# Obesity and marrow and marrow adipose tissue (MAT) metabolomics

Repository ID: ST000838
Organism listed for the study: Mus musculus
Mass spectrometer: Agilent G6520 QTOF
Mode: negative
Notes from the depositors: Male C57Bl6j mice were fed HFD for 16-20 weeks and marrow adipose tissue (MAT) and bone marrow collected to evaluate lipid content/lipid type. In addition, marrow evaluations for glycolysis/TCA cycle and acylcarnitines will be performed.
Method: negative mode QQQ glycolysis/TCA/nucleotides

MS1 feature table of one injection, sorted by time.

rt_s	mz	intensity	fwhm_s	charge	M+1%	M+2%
1714	249.977	5.2e2	28	-	-	-
1714	326.022	4.8e2	27	-	-	-
1714	673.340	4.2e2	43	-	-	-
1715	59.014	8.1e2	13	-	-	-
1715	462.267	7.2e2	12	-	-	-
1715	235.924	4.9e2	13	-	-	-
1715	499.278	4.7e2	22	-	-	-
1716	513.299	7.3e2	8	-	-	-
1716	257.928	6.2e2	14	-	-	-
1716	338.896	6.0e2	35	-	-	-
1716	407.281	5.7e2	85	-	-	-
1716	430.840	3.9e2	11	-	-	-
1716	434.301	3.8e2	8	-	-	-
1716	282.253	3.2e2	9	-	-	-
1717	504.298	5.2e2	5	-	-	-
1717	475.300	3.4e2	11	-	-	-
1718	248.043	5.1e2	20	-	-	-
1718	665.333	3.7e2	12	-	-	-
1719	270.900	6.9e2	66	-	-	-
1719	329.096	5.0e2	7	-	-	-
1719	440.874	4.0e2	12	-	-	-
1719	664.332	3.5e2	18	-	-	-
1720	485.272	4.1e2	28	-	-	-
1720	211.934	4.1e2	6	-	-	-
1720	350.865	3.6e2	8	-	-	-
1721	473.263	5.5e2	11	-	-	-
1721	388.132	4.1e2	9	-	-	-
1721	491.266	3.6e2	17	-	-	-
1722	311.169	8.3e2	24	-	-	-
1722	402.994	6.1e2	15	-	-	-
1722	367.889	5.1e2	27	-	-	-
1722	356.997	3.5e2	10	-	-	-
1722	274.883	3.1e2	8	-	-	-
1723	194.905	5.6e2	14	-	-	-
1724	297.153	5.4e2	9	-	-	-
1725	430.978	6.6e2	9	-	-	-
1725	458.224	4.3e2	17	-	-	-
1725	177.040	3.5e2	7	-	-	-
1726	348.877	7.8e2	33	-	-	-
1726	164.836	7.3e2	21	-	-	-
1726	257.925	6.2e2	14	-	-	-
1726	490.280	5.5e2	7	-	-	-
1726	397.870	3.9e2	8	-	-	-
1727	515.282	7.6e2	7	-	-	-
1727	335.906	7.4e2	7	-	-	-
1727	194.908	7.3e2	33	-	-	-
1727	116.071	7.0e2	10	-	-	-
1727	505.288	5.1e2	10	-	-	-
1727	418.230	4.5e2	10	-	-	-
1728	513.294	8.0e2	17	-	-	-
1728	345.091	6.5e2	15	-	-	-
1728	211.931	3.8e2	7	-	-	-
1729	290.909	7.5e2	41	-	-	-
1729	486.254	5.8e2	8	-	-	-
1730	530.315	7.7e2	36	-	-	-
1730	637.344	5.2e2	24	-	-	-
1730	136.892	4.7e2	13	-	-	-
1730	380.908	4.1e2	6	-	-	-
1730	456.831	3.9e2	23	-	-	-
1731	395.868	6.5e2	15	-	-	-
1731	446.235	6.4e2	14	-	-	-
1731	402.999	5.8e2	12	-	-	-
1731	472.244	4.1e2	13	-	-	-
1732	371.871	6.5e2	12	-	-	-
1733	314.906	7.7e2	54	-	-	-
1733	486.261	7.2e2	5	-	-	-
1733	412.823	5.3e2	27	-	-	-
1733	309.099	4.9e2	16	-	-	-
1733	398.865	4.7e2	23	-	-	-
1733	241.219	4.4e2	15	-	-	-
1734	352.862	7.4e2	21	-	-	-
1734	194.905	6.7e2	12	-	-	-
1734	505.282	5.7e2	20	-	-	-
1734	490.277	5.4e2	45	-	-	-
1734	332.916	4.3e2	8	-	-	-
1735	280.984	7.7e2	81	-	-	-
1735	119.035	6.4e2	10	-	-	-
1735	130.991	4.5e2	15	-	-	-
1735	491.276	3.4e2	5	-	-	-
1736	270.900	7.5e2	35	-	-	-
1736	233.061	4.8e2	8	-	-	-
1736	297.150	4.7e2	18	-	-	-
1737	470.256	7.7e2	43	-	-	-
1737	473.271	5.8e2	13	-	-	-
1737	119.031	4.9e2	8	-	-	-
1737	444.868	4.5e2	33	-	-	-
1737	445.237	3.9e2	11	-	-	-
1739	274.053	7.6e2	56	-	-	-
1739	136.935	5.6e2	21	-	-	-
1739	235.921	4.6e2	12	-	-	-
1740	367.886	3.8e2	14	-	-	-
1740	356.993	3.8e2	10	-	-	-
1741	311.906	8.5e2	22	-	-	-
1741	168.990	7.8e2	62	-	-	-
1741	462.273	7.0e2	6	-	-	-
1741	241.219	5.4e2	38	-	-	-
1741	253.018	5.3e2	14	-	-	-
1741	338.901	5.0e2	11	-	-	-
1741	663.352	4.7e2	12	-	-	-
1742	449.292	3.6e2	7	-	-	-
1743	257.928	7.1e2	48	-	-	-
1743	330.978	6.9e2	31	-	-	-
1743	341.030	4.7e2	18	-	-	-
1743	415.175	4.2e2	18	-	-	-
1744	727.355	3.9e2	17	-	-	-
1745	502.271	4.6e2	15	-	-	-
1745	505.279	4.5e2	8	-	-	-
1745	372.873	4.2e2	11	-	-	-
1746	345.092	7.6e2	17	-	-	-
1746	294.888	7.2e2	11	-	-	-
1746	513.299	6.0e2	14	-	-	-
1746	326.024	5.6e2	31	-	-	-
1746	313.908	5.3e2	25	-	-	-
1746	130.994	4.3e2	7	-	-	-
1746	282.250	3.4e2	7	-	-	-
1747	198.955	7.8e2	21	-	-	-
1747	348.872	6.8e2	7	-	-	-
1747	265.147	6.0e2	22	-	-	-
1747	402.995	5.6e2	14	-	-	-
1747	446.234	4.9e2	13	-	-	-
1748	697.355	3.3e2	9	-	-	-
1749	368.884	4.3e2	18	-	-	-
1750	473.270	6.1e2	27	-	-	-
1751	290.904	8.2e2	13	-	-	-
1751	395.869	6.1e2	23	-	-	-
1751	440.875	4.9e2	31	-	-	-
1753	442.868	7.1e2	27	-	-	-
1753	433.299	6.7e2	13	-	-	-
1753	388.133	5.1e2	10	-	-	-
1753	446.246	4.7e2	21	-	-	-
1754	635.359	5.0e2	27	-	-	-
1754	530.311	5.0e2	26	-	-	-
1754	430.838	4.7e2	16	-	-	-
1755	402.997	7.2e2	92	-	-	-
1755	472.247	6.0e2	19	-	-	-
1755	371.869	4.7e2	27	-	-	-
1755	445.237	4.4e2	11	-	-	-
1755	531.294	4.4e2	26	-	-	-
1755	637.347	4.1e2	6	-	-	-
1755	260.920	4.1e2	12	-	-	-
1756	290.908	7.0e2	30	-	-	-
1756	261.057	5.2e2	53	-	-	-
1756	485.270	4.0e2	6	-	-	-
1757	517.275	7.3e2	6	-	-	-
1757	272.883	4.2e2	4	-	-	-
1758	253.218	7.2e2	18	-	-	-
1758	227.202	6.9e2	101	-	-	-
1758	462.270	5.8e2	15	-	-	-
1758	119.035	5.3e2	26	-	-	-
1758	208.069	3.4e2	9	-	-	-
1759	419.206	4.4e2	8	-	-	-
1759	505.286	4.2e2	9	-	-	-
1759	136.892	4.0e2	7	-	-	-
1759	514.296	3.4e2	9	-	-	-
1760	345.091	6.2e2	17	-	-	-
1760	372.867	5.6e2	14	-	-	-
1761	279.234	7.6e2	95	-	-	-
1761	337.899	6.7e2	47	-	-	-
1761	214.915	3.6e2	11	-	-	-
1761	699.358	3.6e2	12	-	-	-
1762	529.291	7.2e2	37	-	-	-
1762	513.294	7.0e2	39	-	-	-
1762	517.284	5.9e2	5	-	-	-
1762	293.182	5.2e2	27	-	-	-
1762	367.889	4.6e2	22	-	-	-
1763	446.238	4.4e2	22	-	-	-
1763	697.343	4.4e2	15	-	-	-
1763	444.862	3.9e2	8	-	-	-
1763	316.065	3.5e2	20	-	-	-
1764	515.284	5.8e2	11	-	-	-
1764	332.915	4.1e2	12	-	-	-
1765	348.876	5.5e2	38	-	-	-
1765	280.985	5.4e2	16	-	-	-
1765	130.087	3.4e2	9	-	-	-
1766	530.318	5.5e2	33	-	-	-
1766	472.251	5.1e2	31	-	-	-
1766	502.262	5.0e2	38	-	-	-
1766	259.923	4.2e2	29	-	-	-
1767	433.296	8.5e2	34	-	-	-
1767	276.930	5.3e2	15	-	-	-
1767	372.872	3.5e2	6	-	-	-
1768	194.907	7.2e2	32	-	-	-
1768	504.294	5.0e2	6	-	-	-
1768	663.345	4.4e2	34	-	-	-
1768	527.279	3.5e2	15	-	-	-
1769	272.885	7.5e2	12	-	-	-
1769	233.057	4.6e2	11	-	-	-
1769	419.216	4.5e2	11	-	-	-
1769	485.270	3.8e2	10	-	-	-
1770	430.976	5.8e2	22	-	-	-
1770	505.283	3.9e2	8	-	-	-
1770	211.934	3.7e2	11	-	-	-
1771	164.836	7.6e2	21	-	-	-
1771	341.033	5.6e2	22	-	-	-
1771	136.892	3.6e2	6	-	-	-
1772	330.974	6.5e2	7	-	-	-
1772	486.252	6.0e2	51	-	-	-
1772	180.990	5.1e2	41	-	-	-
1772	637.340	4.6e2	4	-	-	-
1773	338.899	7.3e2	6	-	-	-
1773	130.992	5.8e2	15	-	-	-
1773	119.030	5.1e2	51	-	-	-
1773	430.836	4.7e2	38	-	-	-
1773	371.873	4.7e2	18	-	-	-
1773	673.340	4.5e2	11	-	-	-
1774	248.044	3.7e2	10	-	-	-
1774	356.995	3.5e2	15	-	-	-
1775	335.903	7.6e2	91	-	-	-
1775	444.240	7.3e2	36	-	-	-
1775	136.937	4.5e2	11	-	-	-
1775	499.280	3.8e2	7	-	-	-
1777	517.278	4.5e2	14	-	-	-
1777	671.337	4.4e2	32	-	-	-
1778	168.991	6.3e2	6	-	-	-
1778	473.276	4.3e2	14	-	-	-
1779	430.971	4.3e2	20	-	-	-
1779	412.829	4.2e2	9	-	-	-
1779	367.887	3.6e2	13	-	-	-
1780	325.182	7.7e2	37	-	-	-
1780	280.983	7.1e2	23	-	-	-
1780	265.148	6.3e2	40	-	-	-
1780	530.323	4.7e2	4	-	-	-
1780	661.377	3.6e2	11	-	-	-
1781	330.920	7.1e2	10	-	-	-
1781	474.844	6.8e2	32	-	-	-
1781	289.097	4.3e2	8	-	-	-
1781	235.926	3.8e2	10	-	-	-
1782	635.355	4.8e2	14	-	-	-
1782	326.023	4.5e2	53	-	-	-
1782	468.240	3.0e2	8	-	-	-
1783	294.891	7.6e2	88	-	-	-
1783	442.870	6.4e2	42	-	-	-
1783	412.824	4.7e2	21	-	-	-
1783	332.913	4.1e2	9	-	-	-
1783	341.032	3.5e2	6	-	-	-
1784	259.921	5.0e2	16	-	-	-
1784	530.314	4.5e2	8	-	-	-
1785	470.258	7.5e2	33	-	-	-
1785	198.954	6.5e2	9	-	-	-
1785	372.868	4.6e2	20	-	-	-
1785	727.362	4.4e2	16	-	-	-
1785	440.876	3.0e2	11	-	-	-
1786	199.806	6.7e2	29	-	-	-
1786	274.056	6.7e2	9	-	-	-
1786	253.024	4.8e2	21	-	-	-
1786	490.274	4.5e2	5	-	-	-
1787	462.272	6.1e2	23	-	-	-
1787	472.245	4.9e2	13	-	-	-
1787	249.114	4.8e2	7	-	-	-
1787	241.221	4.5e2	11	-	-	-
1788	513.299	5.9e2	11	-	-	-
1788	230.987	5.4e2	14	-	-	-
1788	534.811	4.9e2	58	-	-	-
1788	277.143	3.3e2	8	-	-	-
1789	637.332	3.6e2	6	-	-	-
1790	270.902	5.5e2	11	-	-	-
1790	272.888	5.4e2	12	-	-	-
1791	249.977	7.6e2	19	-	-	-
1791	257.929	6.6e2	17	-	-	-
1791	116.073	4.2e2	12	-	-	-
1791	316.065	3.5e2	26	-	-	-
1792	293.178	4.6e2	9	-	-	-
1792	329.092	4.1e2	20	-	-	-
1793	59.014	5.3e2	6	-	-	-
1793	338.901	4.7e2	7	-	-	-
1793	444.867	3.7e2	18	-	-	-
1793	331.094	3.1e2	10	-	-	-
1794	513.293	7.5e2	7	-	-	-
1794	337.900	6.6e2	35	-	-	-
1794	272.884	5.5e2	23	-	-	-
1794	280.986	3.4e2	6	-	-	-
1795	347.089	4.1e2	8	-	-	-
1795	462.266	3.9e2	6	-	-	-
1795	248.044	3.8e2	18	-	-	-
1795	673.341	3.3e2	10	-	-	-
1796	330.924	7.5e2	12	-	-	-
1796	388.134	3.7e2	23	-	-	-
1797	397.867	6.9e2	51	-	-	-
1797	227.199	6.2e2	8	-	-	-
1797	499.277	4.8e2	20	-	-	-
1797	331.103	3.2e2	12	-	-	-
1798	472.245	5.4e2	10	-	-	-
1799	530.312	5.1e2	8	-	-	-
1799	261.060	4.5e2	17	-	-	-
1799	505.284	4.0e2	10	-	-	-
1800	329.096	3.4e2	9	-	-	-
1800	516.278	3.4e2	10	-	-	-
1801	116.072	7.4e2	21	-	-	-
1802	274.053	7.5e2	38	-	-	-
1802	463.268	6.8e2	42	-	-	-
1802	230.988	5.4e2	21	-	-	-
1802	332.917	3.2e2	10	-	-	-
1804	430.978	6.0e2	16	-	-	-
1804	538.955	3.2e2	10	-	-	-
1805	290.908	6.4e2	27	-	-	-
1805	309.102	6.3e2	32	-	-	-
1805	341.033	5.0e2	16	-	-	-
1805	661.367	3.9e2	7	-	-	-
1806	462.270	6.5e2	34	-	-	-
1806	371.870	5.6e2	14	-	-	-
1806	356.996	4.9e2	22	-	-	-
1806	338.897	4.9e2	18	-	-	-
1806	663.340	4.6e2	9	-	-	-
1807	433.300	5.5e2	4	-	-	-
1807	330.980	5.5e2	22	-	-	-
1807	348.873	5.1e2	17	-	-	-
1807	445.239	4.0e2	20	-	-	-
1807	430.837	3.9e2	6	-	-	-
1808	272.886	6.3e2	13	-	-	-
1808	199.804	5.9e2	12	-	-	-
1808	472.252	5.8e2	13	-	-	-
1808	397.864	4.2e2	9	-	-	-
1809	515.283	8.2e2	27	-	-	-
1809	269.250	4.7e2	12	-	-	-
1809	177.039	4.4e2	10	-	-	-
1809	253.217	4.3e2	14	-	-	-
1809	211.931	3.6e2	18	-	-	-
1810	367.887	4.2e2	15	-	-	-
1811	502.256	6.2e2	7	-	-	-
1811	227.202	6.0e2	39	-	-	-
1812	270.899	6.9e2	23	-	-	-
1812	212.932	3.5e2	12	-	-	-
1812	155.951	3.3e2	6	-	-	-
1813	136.893	6.9e2	43	-	-	-
1813	198.955	6.5e2	46	-	-	-
1813	517.286	4.5e2	18	-	-	-
1813	280.986	3.5e2	22	-	-	-
1814	325.186	8.2e2	32	-	-	-
1815	274.050	6.0e2	11	-	-	-
1815	313.911	5.4e2	23	-	-	-
1815	293.182	4.1e2	6	-	-	-
1815	635.366	3.3e2	10	-	-	-
1816	253.021	6.0e2	28	-	-	-
1816	371.869	5.9e2	55	-	-	-
1818	346.876	6.7e2	11	-	-	-
1818	341.032	5.3e2	21	-	-	-
1818	297.155	3.9e2	24	-	-	-
1818	230.918	3.6e2	7	-	-	-
1820	274.053	8.1e2	61	-	-	-
1820	397.864	4.2e2	9	-	-	-
1821	171.139	3.7e2	10	-	-	-
1822	488.287	7.8e2	15	-	-	-
1822	330.921	7.3e2	44	-	-	-
1822	230.986	7.1e2	37	-	-	-
1822	430.836	4.9e2	11	-	-	-
1822	472.253	4.4e2	10	-	-	-
1822	208.069	3.7e2	11	-	-	-
1823	309.105	4.8e2	25	-	-	-
1823	433.300	4.5e2	10	-	-	-
1823	445.233	3.9e2	9	-	-	-
1823	473.271	3.2e2	12	-	-	-
1824	412.827	5.6e2	52	-	-	-
1824	490.288	2.9e2	8	-	-	-
1825	470.256	8.5e2	17	-	-	-
1825	430.981	5.0e2	8	-	-	-
1825	338.902	4.8e2	7	-	-	-
1825	504.292	3.5e2	9	-	-	-
1826	430.975	6.0e2	58	-	-	-
1826	529.290	5.8e2	42	-	-	-
1826	348.876	4.6e2	6	-	-	-
1826	527.285	4.0e2	15	-	-	-
1826	235.922	3.2e2	16	-	-	-
1827	248.048	4.7e2	6	-	-	-
1828	265.147	4.5e2	14	-	-	-
1830	195.812	8.4e2	41	-	-	-
1830	486.254	6.5e2	37	-	-	-
1831	176.046	8.2e2	77	-	-	-
1831	195.809	6.9e2	10	-	-	-
1831	515.283	5.6e2	16	-	-	-
1831	313.912	5.3e2	15	-	-	-
1831	136.935	4.9e2	8	-	-	-
1831	230.989	4.1e2	13	-	-	-
1831	316.062	3.2e2	14	-	-	-
1832	517.277	5.6e2	11	-	-	-
1832	211.932	3.9e2	14	-	-	-
1833	338.896	4.7e2	12	-	-	-
1833	442.871	4.4e2	10	-	-	-
1834	325.188	6.5e2	7	-	-	-
1834	397.867	4.7e2	9	-	-	-
1834	177.044	3.5e2	9	-	-	-
1835	309.100	5.0e2	13	-	-	-
1835	472.250	4.8e2	14	-	-	-
1835	155.945	3.0e2	10	-	-	-
1837	116.072	5.7e2	37	-	-	-
1837	259.924	4.5e2	27	-	-	-
1837	473.272	4.5e2	15	-	-	-
1838	314.907	7.5e2	97	-	-	-
1838	488.282	7.1e2	22	-	-	-
1838	341.038	3.7e2	9	-	-	-
1839	515.289	5.6e2	27	-	-	-
1839	130.991	5.0e2	17	-	-	-
1840	329.095	6.3e2	40	-	-	-
1840	257.929	6.1e2	34	-	-	-
1840	241.218	4.3e2	10	-	-	-
1841	345.094	5.7e2	6	-	-	-
1841	474.846	5.5e2	36	-	-	-
1841	326.022	4.0e2	21	-	-	-
1842	199.803	6.1e2	4	-	-	-
1842	164.837	5.4e2	59	-	-	-
1843	227.203	6.9e2	33	-	-	-
